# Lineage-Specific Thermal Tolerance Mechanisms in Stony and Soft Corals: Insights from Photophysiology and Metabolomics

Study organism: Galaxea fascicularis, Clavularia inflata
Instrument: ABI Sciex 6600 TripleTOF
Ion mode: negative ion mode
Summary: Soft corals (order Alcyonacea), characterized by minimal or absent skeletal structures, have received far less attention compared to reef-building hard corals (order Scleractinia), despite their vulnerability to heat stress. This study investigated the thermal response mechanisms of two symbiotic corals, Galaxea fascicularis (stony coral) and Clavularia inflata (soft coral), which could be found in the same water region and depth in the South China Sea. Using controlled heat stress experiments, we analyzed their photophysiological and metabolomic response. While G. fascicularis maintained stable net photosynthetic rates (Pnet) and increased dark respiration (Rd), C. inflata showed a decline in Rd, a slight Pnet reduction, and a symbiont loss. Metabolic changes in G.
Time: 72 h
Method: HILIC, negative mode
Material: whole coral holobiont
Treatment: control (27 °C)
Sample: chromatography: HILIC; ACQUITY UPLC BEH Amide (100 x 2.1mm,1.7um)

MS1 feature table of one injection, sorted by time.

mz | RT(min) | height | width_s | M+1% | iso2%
808.5586 | 1.43 | 5.0e3 | 5 | 52 | -
441.2081 | 1.43 | 4.2e3 | 9 | - | -
322.0687 | 1.43 | 3.9e3 | 15 | - | -
131.0343 | 1.43 | 3.7e3 | 11 | - | -
805.5521 | 1.43 | 3.5e3 | 8 | - | -
166.0508 | 1.43 | 3.4e3 | 67 | - | -
659.5060 | 1.43 | 2.9e3 | 6 | - | -
782.5407 | 1.43 | 2.8e3 | 5 | 79 | -
882.6444 | 1.43 | 2.6e3 | 6 | - | -
341.2096 | 1.43 | 2.4e3 | 6 | - | -
301.0534 | 1.43 | 2.3e3 | 5 | - | -
768.5254 | 1.43 | 2.2e3 | 7 | - | -
458.1643 | 1.43 | 2.1e3 | 5 | - | -
63.9928 | 1.43 | 2.0e3 | 36 | - | -
621.2933 | 1.44 | 1.7e4 | 8 | - | -
375.2147 | 1.44 | 1.4e4 | 28 | 22 | -
395.1696 | 1.44 | 1.2e4 | 7 | 21 | -
626.3179 | 1.44 | 8.9e3 | 7 | 44 | -
775.5129 | 1.44 | 6.6e3 | 7 | - | -
878.5977 | 1.44 | 5.3e3 | 9 | 51 | -
1069.5811 | 1.44 | 4.7e3 | 8 | 63 | -
855.5756 | 1.44 | 4.4e3 | 5 | - | -
349.0872 | 1.44 | 4.1e3 | 18 | - | -
805.5590 | 1.44 | 3.8e3 | 7 | - | -
281.0671 | 1.44 | 3.4e3 | 14 | - | -
539.3107 | 1.44 | 2.3e3 | 4 | - | -
659.2460 | 1.44 | 2.0e3 | 19 | - | -
458.2339 | 1.44 | 2.0e3 | 5 | - | -
378.2337 | 1.44 | 2.0e3 | 4 | - | -
337.1642 | 1.44 | 1.9e3 | 11 | - | -
395.2415 | 1.45 | 2.1e4 | 12 | 25 | -
563.3188 | 1.45 | 1.4e4 | 9 | 32 | -
840.5501 | 1.45 | 9.3e3 | 4 | 42 | -
329.1742 | 1.45 | 7.0e3 | 24 | - | -
245.0274 | 1.45 | 5.6e3 | 7 | - | -
792.5475 | 1.45 | 4.0e3 | 5 | - | -
861.5934 | 1.45 | 3.4e3 | 13 | - | -
906.6338 | 1.45 | 3.1e3 | 6 | - | -
820.5640 | 1.45 | 2.8e3 | 9 | - | -
357.2032 | 1.45 | 2.3e3 | 13 | - | -
305.0743 | 1.45 | 2.3e3 | 8 | - | -
268.0824 | 1.45 | 2.2e3 | 12 | - | -
339.1980 | 1.45 | 2.2e3 | 3 | - | -
390.1982 | 1.45 | 2.1e3 | 7 | - | -
335.0431 | 1.45 | 2.0e3 | 18 | - | -
919.5426 | 1.45 | 1.7e3 | 7 | - | -
599.2987 | 1.46 | 1.0e4 | 8 | - | -
708.5015 | 1.46 | 8.0e3 | 7 | 54 | -
601.3056 | 1.46 | 8.0e3 | 9 | - | -
904.5494 | 1.46 | 6.7e3 | 19 | - | -
673.3401 | 1.46 | 3.7e3 | 22 | - | -
242.0768 | 1.46 | 3.1e3 | 6 | - | -
226.0301 | 1.46 | 2.3e3 | 9 | - | -
675.3470 | 1.46 | 2.3e3 | 5 | - | -
336.1476 | 1.46 | 2.3e3 | 11 | - | -
258.0618 | 1.46 | 2.2e3 | 12 | - | -
817.4729 | 1.46 | 1.9e3 | 6 | - | -
267.1447 | 1.47 | 6.9e3 | 51 | - | -
622.2986 | 1.47 | 5.7e3 | 7 | - | -
954.5743 | 1.47 | 4.4e3 | 14 | - | -
842.5734 | 1.47 | 3.6e3 | 11 | - | -
1043.5653 | 1.47 | 2.9e3 | 7 | 69 | -
667.3309 | 1.47 | 2.2e3 | 14 | - | -
303.0019 | 1.47 | 2.2e3 | 18 | - | -
719.2098 | 1.47 | 1.8e3 | 4 | - | -
627.3147 | 1.48 | 4.0e3 | 7 | - | -
603.3428 | 1.48 | 2.6e3 | 7 | - | -
325.1844 | 1.48 | 2.4e3 | 16 | - | -
274.0017 | 1.49 | 1.5e4 | 49 | - | -
114.9355 | 1.49 | 1.2e4 | 72 | - | -
122.9752 | 1.49 | 6.7e3 | 52 | - | -
819.4827 | 1.49 | 3.6e3 | 11 | - | -
636.4200 | 1.49 | 2.7e3 | 46 | - | -
407.2049 | 1.49 | 2.2e3 | 7 | - | -
199.0699 | 1.49 | 1.9e3 | 7 | - | -
577.2451 | 1.49 | 1.8e3 | 7 | - | -
174.0427 | 1.50 | 8.8e3 | 21 | - | -
551.2856 | 1.50 | 8.3e3 | 9 | - | -
175.0155 | 1.50 | 8.1e3 | 8 | - | -
641.3141 | 1.50 | 7.5e3 | 18 | - | -
363.1792 | 1.50 | 6.6e3 | 47 | - | -
529.2937 | 1.50 | 4.7e3 | 10 | - | -
827.5490 | 1.50 | 3.4e3 | 5 | - | -
173.0345 | 1.50 | 3.1e3 | 18 | - | -
387.0955 | 1.50 | 3.0e3 | 24 | - | -
213.0072 | 1.50 | 2.8e3 | 17 | - | -
806.5629 | 1.50 | 2.6e3 | 8 | - | -
350.1646 | 1.50 | 2.2e3 | 4 | - | -
307.0330 | 1.50 | 1.9e3 | 5 | - | -
175.0500 | 1.51 | 6.1e3 | 21 | - | -
162.0488 | 1.51 | 5.4e3 | 56 | - | -
828.5657 | 1.51 | 4.5e3 | 7 | - | -
578.3115 | 1.51 | 3.9e3 | 10 | - | -
619.3264 | 1.51 | 2.9e3 | 4 | - | -
135.9702 | 1.51 | 1.5e3 | 9 | - | -
576.2938 | 1.52 | 1.5e4 | 11 | 39 | -
554.3096 | 1.52 | 1.4e4 | 11 | - | -
552.2972 | 1.52 | 1.3e4 | 11 | 48 | -
595.3287 | 1.52 | 1.1e4 | 6 | 35 | -
346.0772 | 1.52 | 8.4e3 | 25 | - | -
515.3184 | 1.52 | 7.7e3 | 8 | - | -
856.6165 | 1.52 | 7.1e3 | 10 | - | -
125.0243 | 1.52 | 5.8e3 | 11 | - | -
559.2981 | 1.52 | 5.4e3 | 23 | - | -
868.5823 | 1.52 | 4.8e3 | 10 | - | -
75.0087 | 1.52 | 4.4e3 | 30 | - | -
591.2949 | 1.52 | 4.2e3 | 9 | - | -
923.5381 | 1.52 | 3.7e3 | 16 | - | -
277.2147 | 1.52 | 3.3e3 | 9 | - | -
637.2788 | 1.52 | 3.0e3 | 8 | - | -
921.5569 | 1.52 | 2.9e3 | 16 | - | -
150.0556 | 1.52 | 2.7e3 | 44 | - | -
541.2628 | 1.52 | 2.4e3 | 8 | - | -
795.5588 | 1.52 | 2.2e3 | 8 | - | -
377.1571 | 1.52 | 2.0e3 | 40 | - | -
843.4853 | 1.52 | 1.8e3 | 5 | - | -
551.3389 | 1.54 | 2.9e4 | 8 | 29 | -
523.2547 | 1.54 | 1.9e4 | 10 | - | -
1021.5564 | 1.54 | 1.5e4 | 34 | 44 | -
283.0658 | 1.54 | 8.3e3 | 18 | - | -
1035.5485 | 1.54 | 7.4e3 | 29 | 61 | -
870.5839 | 1.54 | 6.3e3 | 9 | - | -
685.3004 | 1.54 | 6.3e3 | 8 | - | -
1023.5799 | 1.54 | 5.8e3 | 7 | 39 | -
896.5955 | 1.54 | 5.3e3 | 5 | - | -
655.3289 | 1.54 | 4.4e3 | 16 | - | -
846.5073 | 1.54 | 3.8e3 | 15 | - | -
1063.5712 | 1.54 | 3.6e3 | 26 | - | -
908.5456 | 1.54 | 3.4e3 | 15 | - | -
1060.5507 | 1.54 | 2.4e3 | 11 | - | -
687.3183 | 1.54 | 1.9e3 | 5 | - | -
711.1921 | 1.54 | 1.8e3 | 8 | - | -
527.2908 | 1.55 | 1.8e4 | 10 | 25 | -
271.0567 | 1.55 | 4.5e3 | 9 | - | -
267.1215 | 1.55 | 3.2e3 | 5 | - | -
998.5571 | 1.55 | 2.3e3 | 5 | - | -
549.3211 | 1.56 | 2.8e4 | 8 | 28 | -
557.2888 | 1.56 | 2.4e4 | 13 | 49 | -
550.2714 | 1.56 | 1.9e4 | 10 | - | -
103.0033 | 1.56 | 1.8e4 | 17 | - | -
593.3103 | 1.56 | 1.3e4 | 7 | 29 | -
737.4145 | 1.56 | 8.9e3 | 8 | - | -
419.2542 | 1.56 | 4.1e3 | 7 | - | -
387.2491 | 1.56 | 4.0e3 | 6 | - | -
895.5788 | 1.56 | 3.2e3 | 4 | - | -
533.2704 | 1.56 | 2.3e3 | 8 | - | -
679.3657 | 1.56 | 1.9e3 | 3 | - | -
253.0924 | 1.57 | 2.5e4 | 11 | - | -
243.0169 | 1.57 | 2.3e4 | 18 | - | -
525.2766 | 1.57 | 2.0e4 | 11 | 42 | -
487.2873 | 1.57 | 1.2e4 | 9 | 26 | -
845.5010 | 1.57 | 7.5e3 | 8 | - | -
847.5142 | 1.57 | 7.3e3 | 8 | 71 | -
171.1019 | 1.57 | 5.8e3 | 28 | - | -
610.3191 | 1.57 | 3.3e3 | 12 | - | -
1037.5557 | 1.57 | 3.0e3 | 11 | - | -
972.5487 | 1.57 | 2.8e3 | 26 | - | -
265.1085 | 1.57 | 2.4e3 | 10 | - | -
299.2005 | 1.57 | 2.0e3 | 3 | - | -
250.1436 | 1.58 | 7.4e3 | 93 | - | -
855.5834 | 1.58 | 2.4e3 | 5 | - | -
364.1112 | 1.58 | 1.8e3 | 3 | - | -
772.5204 | 1.58 | 1.7e3 | 7 | - | -
317.2109 | 1.59 | 1.2e4 | 7 | - | -
273.2203 | 1.59 | 4.0e3 | 5 | - | -
897.6019 | 1.59 | 2.5e3 | 8 | - | -
339.1914 | 1.59 | 2.4e3 | 13 | - | -
203.0553 | 1.60 | 6.6e3 | 53 | - | -
219.0499 | 1.60 | 6.4e3 | 51 | - | -
199.1693 | 1.60 | 4.4e3 | 85 | - | -
427.2140 | 1.60 | 2.6e3 | 8 | - | -
924.5370 | 1.60 | 2.6e3 | 5 | - | -
205.0342 | 1.60 | 2.5e3 | 7 | - | -
589.2824 | 1.61 | 7.8e3 | 9 | 33 | -
546.2935 | 1.61 | 6.7e3 | 7 | - | -
1059.5466 | 1.61 | 3.6e3 | 16 | - | -
567.2982 | 1.61 | 3.5e3 | 6 | - | -
439.1948 | 1.61 | 3.3e3 | 10 | - | -
869.5724 | 1.61 | 2.9e3 | 6 | - | -
392.1447 | 1.61 | 2.9e3 | 18 | - | -
430.2029 | 1.61 | 2.9e3 | 8 | - | -
500.2727 | 1.61 | 2.6e3 | 16 | - | -
245.0139 | 1.61 | 2.4e3 | 6 | - | -
671.5075 | 1.61 | 2.2e3 | 15 | - | -
181.0862 | 1.61 | 2.2e3 | 10 | - | -
501.2632 | 1.61 | 2.1e3 | 4 | - | -
302.0685 | 1.61 | 2.0e3 | 14 | - | -
274.0550 | 1.61 | 1.9e3 | 10 | - | -
528.2847 | 1.61 | 1.9e3 | 4 | - | -
646.3055 | 1.61 | 1.8e3 | 3 | - | -
83.0138 | 1.61 | 1.5e3 | 9 | - | -
485.2724 | 1.62 | 2.7e4 | 9 | 28 | -
993.5378 | 1.62 | 2.2e4 | 40 | 95 | 70
463.2893 | 1.62 | 1.5e4 | 9 | - | -
1061.5635 | 1.62 | 1.2e4 | 28 | 56 | -
523.3076 | 1.62 | 1.1e4 | 6 | - | -
521.2493 | 1.62 | 1.0e4 | 10 | 35 | -
969.5264 | 1.62 | 8.3e3 | 19 | 55 | -
277.1431 | 1.62 | 7.8e3 | 18 | - | -
345.0924 | 1.62 | 7.3e3 | 10 | - | -
305.1743 | 1.62 | 6.4e3 | 44 | - | -
389.1991 | 1.62 | 5.5e3 | 17 | - | -
499.2638 | 1.62 | 4.2e3 | 10 | - | -
794.5476 | 1.62 | 4.0e3 | 8 | - | -
766.4923 | 1.62 | 3.0e3 | 5 | - | -
144.0383 | 1.62 | 2.3e3 | 44 | - | -
335.0432 | 1.62 | 2.3e3 | 19 | - | -
327.2296 | 1.62 | 2.1e3 | 8 | - | -
126.0016 | 1.62 | 2.0e3 | 17 | - | -
369.2191 | 1.62 | 1.8e3 | 4 | - | -
119.0162 | 1.62 | 1.7e3 | 7 | - | -
277.0585 | 1.63 | 1.2e4 | 10 | 21 | 40
535.3013 | 1.63 | 7.7e3 | 20 | 37 | -
737.4111 | 1.63 | 7.2e3 | 14 | - | -
834.5882 | 1.63 | 7.1e3 | 8 | - | -
295.1528 | 1.63 | 6.2e3 | 18 | - | -
907.5399 | 1.63 | 5.5e3 | 14 | 69 | -
968.5178 | 1.63 | 5.1e3 | 20 | - | -
673.3401 | 1.63 | 4.7e3 | 26 | - | -
983.5682 | 1.63 | 4.4e3 | 17 | - | -
481.2537 | 1.63 | 4.1e3 | 16 | - | -
758.4947 | 1.63 | 3.9e3 | 22 | - | -
598.2759 | 1.63 | 3.3e3 | 13 | - | -
387.1696 | 1.63 | 3.1e3 | 11 | - | -
244.0215 | 1.63 | 2.3e3 | 14 | - | -
98.0255 | 1.63 | 2.3e3 | 6 | - | -
666.2708 | 1.63 | 2.0e3 | 5 | - | -
1033.5371 | 1.63 | 2.0e3 | 3 | - | -
965.5034 | 1.63 | 1.8e3 | 6 | - | -
693.2906 | 1.63 | 1.8e3 | 3 | - | -
502.2887 | 1.63 | 1.8e3 | 7 | - | -
230.0121 | 1.64 | 9.2e3 | 51 | - | -
764.5332 | 1.64 | 3.7e3 | 17 | - | -
543.2764 | 1.64 | 3.0e3 | 9 | - | -
835.5210 | 1.64 | 2.5e3 | 18 | - | -
337.1634 | 1.64 | 1.7e3 | 3 | - | -
146.9651 | 1.64 | 1.6e3 | 4 | - | -
1020.5509 | 1.66 | 2.1e4 | 38 | - | -
228.0328 | 1.66 | 1.5e4 | 21 | - | -
857.6053 | 1.66 | 1.3e4 | 7 | - | -
304.0777 | 1.66 | 6.6e3 | 10 | - | -
425.2136 | 1.66 | 3.8e3 | 12 | - | -
564.3215 | 1.66 | 3.2e3 | 7 | - | -
297.1844 | 1.66 | 3.1e3 | 4 | - | -
194.0453 | 1.66 | 3.0e3 | 20 | - | -
1003.5573 | 1.66 | 2.7e3 | 32 | - | -
210.0223 | 1.66 | 2.5e3 | 13 | - | -
287.0846 | 1.66 | 2.5e3 | 8 | - | -
154.0502 | 1.66 | 2.1e3 | 17 | - | -
325.1879 | 1.66 | 1.8e3 | 6 | - | -
145.0128 | 1.66 | 1.8e3 | 12 | - | -
315.1946 | 1.67 | 1.4e4 | 7 | 21 | -
383.2051 | 1.67 | 1.4e4 | 7 | 19 | -
301.1023 | 1.67 | 6.5e3 | 10 | - | -
239.0634 | 1.67 | 3.5e3 | 27 | - | -
843.4865 | 1.67 | 3.1e3 | 6 | - | -
296.0808 | 1.67 | 2.3e3 | 7 | - | -
913.5787 | 1.67 | 2.3e3 | 6 | - | -
125.0340 | 1.68 | 1.1e4 | 10 | - | -
623.3405 | 1.68 | 8.1e3 | 9 | 32 | -
738.4146 | 1.68 | 3.1e3 | 18 | - | -
226.0122 | 1.68 | 2.0e3 | 5 | - | -
899.6164 | 1.69 | 4.0e3 | 13 | - | -
177.0395 | 1.69 | 3.7e3 | 55 | - | -
814.5574 | 1.69 | 3.4e3 | 8 | - | -
821.5783 | 1.69 | 2.1e3 | 5 | - | -
808.4873 | 1.69 | 1.9e3 | 6 | - | -
804.5987 | 1.70 | 4.6e3 | 25 | - | -
936.6442 | 1.70 | 3.7e3 | 6 | - | -
600.2991 | 1.71 | 1.7e4 | 11 | 37 | -
187.0965 | 1.71 | 5.0e3 | 6 | - | -
642.3141 | 1.71 | 2.5e3 | 5 | - | -
599.3096 | 1.72 | 4.0e3 | 7 | - | -
125.0965 | 1.72 | 3.4e3 | 5 | - | -
597.3237 | 1.73 | 2.8e4 | 9 | 40 | -
746.5084 | 1.73 | 1.7e4 | 12 | 49 | -
959.5618 | 1.73 | 1.6e4 | 36 | 34 | -
699.3580 | 1.73 | 8.8e3 | 27 | 39 | -
697.3746 | 1.73 | 5.4e3 | 4 | - | -
151.0757 | 1.73 | 3.7e3 | 5 | - | -
551.2844 | 1.73 | 3.4e3 | 8 | - | -
399.1957 | 1.73 | 2.1e3 | 11 | - | -
387.1756 | 1.73 | 2.0e3 | 11 | - | -
956.5415 | 1.74 | 1.0e4 | 27 | - | -
221.0661 | 1.74 | 7.5e3 | 51 | - | -
679.3667 | 1.74 | 6.4e3 | 5 | - | -
331.1388 | 1.74 | 3.5e3 | 5 | - | -
379.1742 | 1.74 | 2.9e3 | 23 | - | -
180.0658 | 1.74 | 2.9e3 | 10 | - | -
583.3078 | 1.74 | 2.9e3 | 20 | - | -
221.1172 | 1.74 | 2.7e3 | 12 | - | -
595.3250 | 1.74 | 2.4e3 | 7 | - | -
670.1928 | 1.74 | 2.4e3 | 9 | - | -
197.0194 | 1.74 | 2.1e3 | 65 | - | -
258.0614 | 1.74 | 1.8e3 | 7 | - | -
390.1540 | 1.75 | 2.0e4 | 5 | 24 | -
265.1110 | 1.75 | 1.1e4 | 5 | - | -
277.1073 | 1.75 | 9.5e3 | 5 | - | -
224.0318 | 1.75 | 7.8e3 | 13 | - | -
251.0511 | 1.75 | 7.3e3 | 48 | - | -
186.0223 | 1.75 | 4.1e3 | 9 | - | -
515.3163 | 1.75 | 3.3e3 | 8 | - | -
325.1918 | 1.75 | 2.8e3 | 9 | - | -
239.1274 | 1.75 | 2.2e3 | 11 | - | -
585.2109 | 1.77 | 2.8e4 | 9 | 46 | 10
1019.5663 | 1.77 | 1.6e4 | 31 | - | -
391.2104 | 1.77 | 1.4e4 | 16 | - | -
930.6038 | 1.77 | 1.1e4 | 7 | - | -
1015.5583 | 1.77 | 9.9e3 | 26 | - | -
1022.5658 | 1.77 | 6.0e3 | 9 | 55 | -
910.5568 | 1.77 | 4.8e3 | 15 | - | -
765.5073 | 1.77 | 4.8e3 | 5 | - | -
807.4863 | 1.77 | 4.7e3 | 15 | - | -
125.0242 | 1.77 | 4.2e3 | 16 | - | -
936.6350 | 1.77 | 4.1e3 | 11 | - | -
792.5484 | 1.77 | 4.0e3 | 15 | - | -
838.6708 | 1.77 | 3.6e3 | 4 | - | -
552.3399 | 1.77 | 3.2e3 | 5 | - | -
188.0266 | 1.77 | 2.0e3 | 12 | - | -
351.2158 | 1.78 | 2.7e4 | 17 | 22 | -
824.6536 | 1.78 | 1.4e4 | 7 | 49 | -
273.1852 | 1.78 | 1.3e4 | 9 | 19 | -
492.3172 | 1.78 | 7.3e3 | 5 | - | -
884.6647 | 1.78 | 6.8e3 | 4 | - | -
226.0285 | 1.78 | 4.2e3 | 8 | - | -
939.5654 | 1.78 | 3.5e3 | 5 | - | -
685.2975 | 1.78 | 3.5e3 | 9 | - | -
683.2884 | 1.78 | 3.4e3 | 18 | - | -
928.5758 | 1.78 | 3.4e3 | 10 | 61 | -
427.2162 | 1.78 | 3.4e3 | 5 | - | -
836.6521 | 1.78 | 2.9e3 | 5 | - | -
528.2952 | 1.78 | 2.3e3 | 5 | - | -
982.6424 | 1.78 | 1.9e3 | 5 | - | -
594.2895 | 1.79 | 1.5e4 | 5 | 43 | -
887.6400 | 1.79 | 1.2e4 | 5 | - | -
822.6408 | 1.79 | 1.0e4 | 5 | 45 | -
885.6399 | 1.79 | 7.9e3 | 9 | - | -
755.4221 | 1.79 | 5.9e3 | 8 | 40 | -
553.2818 | 1.79 | 4.2e3 | 6 | - | -
336.1470 | 1.79 | 2.9e3 | 15 | - | -
998.6699 | 1.79 | 2.6e3 | 4 | - | -
541.2607 | 1.79 | 2.5e3 | 9 | - | -
276.2040 | 1.79 | 2.5e3 | 7 | - | -
293.1376 | 1.79 | 2.4e3 | 13 | - | -
1004.5584 | 1.79 | 2.4e3 | 29 | - | -
323.1845 | 1.80 | 9.0e3 | 7 | - | -
893.6334 | 1.80 | 8.9e3 | 4 | - | -
596.3030 | 1.80 | 8.8e3 | 5 | - | -
319.2259 | 1.80 | 7.8e3 | 3 | - | -
355.2478 | 1.80 | 7.5e3 | 3 | - | -
339.1431 | 1.80 | 6.3e3 | 13 | - | -
490.3067 | 1.80 | 5.7e3 | 7 | - | -
487.2874 | 1.80 | 5.5e3 | 7 | - | -
890.5980 | 1.80 | 3.1e3 | 7 | - | -
961.5760 | 1.80 | 2.4e3 | 26 | - | -
919.5798 | 1.80 | 2.1e3 | 7 | - | -
202.0209 | 1.80 | 2.1e3 | 5 | - | -
349.2001 | 1.81 | 2.5e4 | 6 | 25 | -
912.6358 | 1.81 | 2.0e4 | 7 | 55 | -
894.6246 | 1.81 | 9.1e3 | 3 | - | -
413.1787 | 1.81 | 8.9e3 | 7 | - | -
934.5632 | 1.81 | 7.3e3 | 8 | - | -
423.1981 | 1.81 | 6.5e3 | 12 | - | -
321.1694 | 1.81 | 4.6e3 | 14 | - | -
1043.5794 | 1.81 | 4.1e3 | 7 | 48 | -
359.2207 | 1.81 | 2.9e3 | 7 | - | -
421.1846 | 1.81 | 2.6e3 | 7 | - | -
407.2046 | 1.81 | 2.4e3 | 40 | - | -
225.1120 | 1.81 | 2.4e3 | 15 | - | -
622.2708 | 1.81 | 2.0e3 | 5 | - | -
886.6248 | 1.82 | 2.1e4 | 7 | - | -
900.6365 | 1.82 | 1.8e4 | 7 | 50 | 17
955.5380 | 1.82 | 1.7e4 | 32 | - | -
524.2721 | 1.82 | 1.4e4 | 35 | - | -
867.6204 | 1.82 | 1.2e4 | 4 | - | -
881.6364 | 1.82 | 9.2e3 | 6 | - | -
878.6176 | 1.82 | 8.7e3 | 7 | 87 | -
938.5607 | 1.82 | 6.8e3 | 8 | - | -
806.6032 | 1.82 | 6.4e3 | 8 | 54 | -
371.1898 | 1.82 | 4.6e3 | 3 | - | -
331.1903 | 1.82 | 4.3e3 | 3 | - | -
914.5579 | 1.82 | 3.1e3 | 5 | - | -
84.0088 | 1.82 | 2.8e3 | 19 | - | -
502.2889 | 1.82 | 2.2e3 | 14 | - | -
273.0726 | 1.82 | 2.2e3 | 5 | - | -
849.4633 | 1.83 | 1.2e4 | 9 | 52 | 18
897.6221 | 1.83 | 1.1e4 | 5 | - | -
521.2838 | 1.83 | 9.6e3 | 10 | - | -
1016.5611 | 1.83 | 6.7e3 | 31 | - | -
841.6030 | 1.83 | 6.1e3 | 7 | - | -
774.5417 | 1.83 | 5.6e3 | 22 | - | -
430.2058 | 1.83 | 5.4e3 | 5 | - | -
292.0658 | 1.83 | 5.3e3 | 13 | - | -
256.0845 | 1.83 | 4.4e3 | 11 | - | -
902.5784 | 1.83 | 2.4e3 | 7 | - | -
1042.5673 | 1.83 | 2.2e3 | 15 | - | -
523.3055 | 1.84 | 5.3e3 | 7 | - | -
904.5795 | 1.84 | 4.2e3 | 12 | - | -
170.9962 | 1.86 | 2.8e4 | 21 | - | -
780.5870 | 1.86 | 1.7e4 | 13 | 51 | -
